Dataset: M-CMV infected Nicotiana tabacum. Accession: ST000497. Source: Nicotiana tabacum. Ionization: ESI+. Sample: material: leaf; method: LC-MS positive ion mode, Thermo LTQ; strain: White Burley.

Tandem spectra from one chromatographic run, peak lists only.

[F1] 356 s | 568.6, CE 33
(171.2 | 6) (173.1 | 6) (179.0 | 4) (183.0 | 6)
(185.2 | 4) (187.1 | 4) (195.3 | 4) (197.2 | 11)
(199.3 | 4) (209.2 | 8) (211.2 | 8) (221.3 | 5)
(223.3 | 5) (225.1 | 7) (235.1 | 5) (237.4 | 4)
(239.3 | 5) (249.2 | 4) (251.4 | 4) (259.3 | 4)
(263.3 | 5) (275.2 | 5) (277.3 | 8) (291.3 | 5)
(305.4 | 4) (323.3 | 8) (338.3 | 81) (347.3 | 4)
(411.4 | 7) (427.6 | 5) (429.6 | 9) (430.5 | 17)
(458.5 | 6) (476.4 | 100) (549.5 | 14) (550.6 | 11)

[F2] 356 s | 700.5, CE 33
(269.1 | 6) (287.1 | 3) (356.9 | 6) (357.5 | 28)
(358.5 | 4) (375.3 | 10) (411.6 | 3) (429.3 | 81)
(430.5 | 16) (431.3 | 4) (633.0 | 3) (641.3 | 3)
(681.4 | 26) (682.9 | 27) (683.6 | 100)

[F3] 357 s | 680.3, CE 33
(423.4 | 6) (491.4 | 4) (505.5 | 6) (663.5 | 100)

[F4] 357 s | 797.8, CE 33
(519.4 | 100) (520.5 | 21)

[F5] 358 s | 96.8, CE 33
(95.9 | 100) (96.9 | 30)

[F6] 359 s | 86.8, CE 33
(86.9 | 100)

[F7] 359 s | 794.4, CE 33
(335.4 | 7) (336.5 | 3) (337.5 | 3) (595.7 | 13)
(596.7 | 12) (613.6 | 100) (614.7 | 80) (757.5 | 6)
(758.5 | 3)

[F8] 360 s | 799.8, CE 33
(519.5 | 62) (520.5 | 100) (521.5 | 18)

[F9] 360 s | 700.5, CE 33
(357.3 | 9) (429.3 | 20) (430.4 | 5) (681.3 | 5)
(682.9 | 23) (683.6 | 100)

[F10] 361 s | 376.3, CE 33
(359.2 | 100)

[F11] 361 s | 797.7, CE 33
(519.4 | 100) (520.4 | 25)

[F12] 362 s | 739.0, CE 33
(320.5 | 4) (321.4 | 7) (450.4 | 5) (482.5 | 50)
(483.5 | 100) (484.6 | 19) (485.7 | 4) (492.4 | 5)
(493.6 | 6) (510.8 | 5) (511.6 | 12) (512.4 | 4)
(519.5 | 3) (556.9 | 12) (557.8 | 29) (558.7 | 5)
(574.6 | 9) (575.7 | 37) (576.7 | 9) (617.7 | 5)
(640.6 | 3) (665.7 | 3) (719.8 | 54) (720.9 | 18)

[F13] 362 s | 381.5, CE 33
(295.5 | 85) (300.5 | 30) (335.1 | 24) (363.0 | 100)

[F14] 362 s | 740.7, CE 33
(381.4 | 100)

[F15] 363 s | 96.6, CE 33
(95.9 | 100) (96.9 | 23)

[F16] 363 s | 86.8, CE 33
(86.0 | 8) (86.9 | 100)

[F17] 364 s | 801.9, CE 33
(519.6 | 15) (521.5 | 100) (522.5 | 22) (523.5 | 7)

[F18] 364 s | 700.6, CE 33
(269.2 | 4) (357.4 | 15) (358.4 | 4) (429.3 | 39)
(430.3 | 7) (681.5 | 8) (682.8 | 19) (683.4 | 100)

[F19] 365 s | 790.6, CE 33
(495.4 | 6) (506.6 | 4) (507.4 | 4) (523.5 | 3)
(603.4 | 4) (605.7 | 100) (771.8 | 3)

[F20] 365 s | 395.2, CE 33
(152.9 | 100) (264.2 | 3) (264.9 | 20)

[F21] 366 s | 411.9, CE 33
(171.1 | 11) (195.0 | 7) (197.8 | 8) (199.0 | 8)
(227.0 | 14) (231.2 | 9) (242.5 | 7) (253.2 | 8)
(274.8 | 9) (281.9 | 9) (299.2 | 8) (301.2 | 100)
(311.3 | 9) (334.3 | 7) (335.6 | 13) (340.3 | 12)
(343.2 | 11) (343.9 | 9) (351.1 | 16) (364.6 | 16)
(365.7 | 14) (366.3 | 8) (367.5 | 27) (377.6 | 8)
(379.1 | 12) (379.7 | 18) (380.4 | 13) (383.4 | 9)
(385.3 | 9) (392.7 | 21) (393.5 | 22) (394.5 | 38)
(395.4 | 28) (397.0 | 31) (397.9 | 10) (412.3 | 17)

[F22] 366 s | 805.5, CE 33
(450.7 | 4) (494.6 | 3) (519.3 | 31) (520.4 | 79)
(521.5 | 100) (522.5 | 18) (523.6 | 35) (524.6 | 47)
(525.6 | 37) (526.7 | 11) (549.5 | 5) (605.8 | 4)
(644.5 | 4) (709.0 | 3) (785.8 | 4)

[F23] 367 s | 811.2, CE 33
(417.3 | 100)

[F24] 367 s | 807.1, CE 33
(293.6 | 41) (301.2 | 56) (387.4 | 100) (411.2 | 14)
(464.5 | 70) (497.4 | 87) (498.5 | 91) (520.8 | 37)
(551.4 | 46) (552.1 | 20) (606.7 | 27) (634.1 | 56)
(654.9 | 71) (719.8 | 48) (763.8 | 19) (787.6 | 66)

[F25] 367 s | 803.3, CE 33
(519.5 | 100) (520.5 | 17) (521.7 | 5) (523.5 | 59)
(524.6 | 15)

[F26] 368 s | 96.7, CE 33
(69.0 | 1) (96.9 | 100)

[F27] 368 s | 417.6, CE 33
(119.2 | 7) (174.9 | 10) (176.0 | 3) (177.3 | 5)
(187.3 | 3) (210.4 | 9) (254.1 | 4) (267.2 | 3)
(269.4 | 4) (280.9 | 4) (305.3 | 100) (306.3 | 7)
(316.4 | 3) (326.3 | 5) (327.4 | 5) (341.5 | 4)
(371.0 | 3) (373.7 | 3) (375.5 | 6) (382.6 | 8)
(385.2 | 5) (388.2 | 4) (397.4 | 4) (399.1 | 15)
(399.9 | 11) (401.0 | 11)

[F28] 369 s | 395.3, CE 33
(152.0 | 5) (153.0 | 100) (264.2 | 5) (264.9 | 26)

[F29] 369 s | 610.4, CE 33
(221.1 | 4) (263.3 | 6) (267.1 | 16) (281.1 | 9)
(285.0 | 9) (313.4 | 70) (337.5 | 43) (355.2 | 100)
(356.2 | 15) (371.0 | 5) (575.7 | 51) (593.5 | 15)

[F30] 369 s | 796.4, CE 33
(335.4 | 9) (337.5 | 3) (339.5 | 10) (495.6 | 13)
(496.6 | 5) (519.6 | 27) (521.6 | 15) (522.9 | 9)
(523.8 | 31) (524.6 | 7) (537.7 | 4) (549.7 | 12)
(550.7 | 4) (551.6 | 12) (599.7 | 28) (617.1 | 5)
(617.7 | 100) (759.5 | 3) (761.5 | 5) (777.3 | 3)
(778.2 | 5)
